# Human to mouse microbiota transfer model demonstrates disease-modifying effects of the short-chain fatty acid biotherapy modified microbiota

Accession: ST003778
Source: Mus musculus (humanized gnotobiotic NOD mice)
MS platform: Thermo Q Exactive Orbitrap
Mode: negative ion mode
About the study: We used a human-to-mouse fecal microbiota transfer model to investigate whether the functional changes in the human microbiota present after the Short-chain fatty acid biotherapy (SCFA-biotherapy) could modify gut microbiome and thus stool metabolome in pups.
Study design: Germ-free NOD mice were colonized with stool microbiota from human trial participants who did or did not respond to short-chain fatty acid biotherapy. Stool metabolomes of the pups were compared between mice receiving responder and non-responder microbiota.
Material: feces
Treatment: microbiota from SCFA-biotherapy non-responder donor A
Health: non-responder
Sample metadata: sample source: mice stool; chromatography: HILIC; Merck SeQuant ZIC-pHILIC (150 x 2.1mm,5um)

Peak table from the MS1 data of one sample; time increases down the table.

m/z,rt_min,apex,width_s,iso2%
304.0655,13.59,3.2e5,30,-
302.1355,13.61,2.0e6,16,-
264.1086,13.61,7.6e5,26,-
414.1406,13.61,4.7e5,18,-
358.2093,13.61,3.4e5,20,-
356.1574,13.61,2.9e5,21,-
222.0695,13.61,2.6e5,22,-
241.1304,13.62,5.8e5,21,-
331.0806,13.62,2.9e5,48,-
217.0175,13.62,2.5e5,21,-
102.0558,13.64,9.2e5,17,-
154.0182,13.64,4.4e5,20,-
191.0670,13.64,3.6e5,33,-
363.1665,13.65,1.6e6,16,-
212.0562,13.65,1.4e6,38,-
377.1205,13.65,4.1e5,27,-
267.0505,13.65,3.4e5,43,-
375.1397,13.67,5.5e5,18,-
358.0552,13.67,2.5e5,26,-
264.0720,13.68,3.7e5,20,-
122.0722,13.70,2.6e6,19,-
281.1252,13.70,1.1e6,17,-
238.0830,13.70,5.0e5,16,-
303.0607,13.71,1.5e6,24,-
272.0888,13.71,9.6e5,29,-
286.1054,13.73,7.6e5,38,-
409.1343,13.73,7.3e5,27,-
160.0613,13.73,6.3e5,43,-
148.0613,13.73,3.0e5,19,-
166.0620,13.74,1.8e6,18,-
188.0439,13.74,8.2e5,18,-
253.1190,13.74,6.3e5,20,-
335.0561,13.74,4.8e5,17,-
219.0872,13.76,3.2e5,44,-
448.1447,13.76,2.7e5,101,-
135.0450,13.76,2.5e5,29,-
346.0553,13.77,4.0e5,16,-
94.0294,13.77,3.5e5,48,-
191.0195,13.79,2.6e6,21,-
205.0350,13.79,2.0e6,27,-
299.0407,13.79,3.0e5,23,-
373.1599,13.80,4.5e5,22,-
231.0982,13.84,8.7e5,24,-
239.1146,13.84,8.2e5,16,-
152.0351,13.84,5.3e5,25,-
218.0777,13.84,2.9e5,26,-
296.0763,13.85,6.5e5,27,-
197.0123,13.85,4.5e5,18,-
452.1414,13.85,3.6e5,80,-
225.0400,13.85,3.2e5,16,-
418.1929,13.85,2.6e5,25,-
377.1078,13.88,2.5e5,13,-
415.1785,13.90,8.1e5,27,-
176.0443,13.90,2.7e5,23,-
206.9966,13.91,3.0e5,38,-
274.0802,13.91,2.6e5,14,-
353.1465,13.91,2.5e5,13,-
280.1038,13.93,1.6e6,27,-
270.1092,13.93,1.6e6,18,-
222.0781,13.93,4.8e5,32,-
206.0665,13.93,3.5e5,21,-
304.1032,13.94,1.2e6,85,-
181.0715,13.96,9.4e5,23,-
224.0673,13.96,4.8e5,16,-
276.0484,13.97,2.7e5,30,-
258.0610,13.99,1.5e6,34,-
248.1135,13.99,5.1e5,18,-
176.0562,14.03,1.2e6,27,-
306.0917,14.03,1.1e6,27,-
90.9712,14.03,9.9e5,112,-
341.1341,14.03,5.9e5,25,-
371.1574,14.03,4.6e5,22,-
336.1674,14.03,4.5e5,18,-
404.1308,14.05,6.0e5,24,-
414.1987,14.06,1.1e6,109,-
308.1611,14.06,4.7e5,17,-
210.0770,14.06,4.7e5,32,-
388.1836,14.06,2.8e5,17,-
333.0280,14.08,8.7e5,21,-
285.0283,14.08,4.2e5,19,-
343.1503,14.08,3.9e5,19,-
313.0562,14.08,3.2e5,25,-
343.1248,14.08,2.8e5,71,-
190.0508,14.09,7.1e5,20,-
467.1400,14.09,6.6e5,73,-
146.0609,14.09,5.7e5,19,-
126.5297,14.09,4.2e5,28,-
345.1659,14.09,2.9e5,16,-
262.0388,14.09,2.5e5,47,-
222.0980,14.11,1.1e6,24,-
245.0664,14.13,9.2e5,48,-
325.1145,14.14,3.0e5,34,-
202.0354,14.16,5.4e5,37,-
187.0721,14.16,3.6e5,40,-
261.1090,14.17,6.0e5,23,-
335.1456,14.17,4.0e5,16,-
288.1205,14.19,1.1e6,17,-
158.0456,14.19,3.3e5,30,-
295.1292,14.19,3.2e5,18,-
202.0830,14.20,4.4e5,17,-
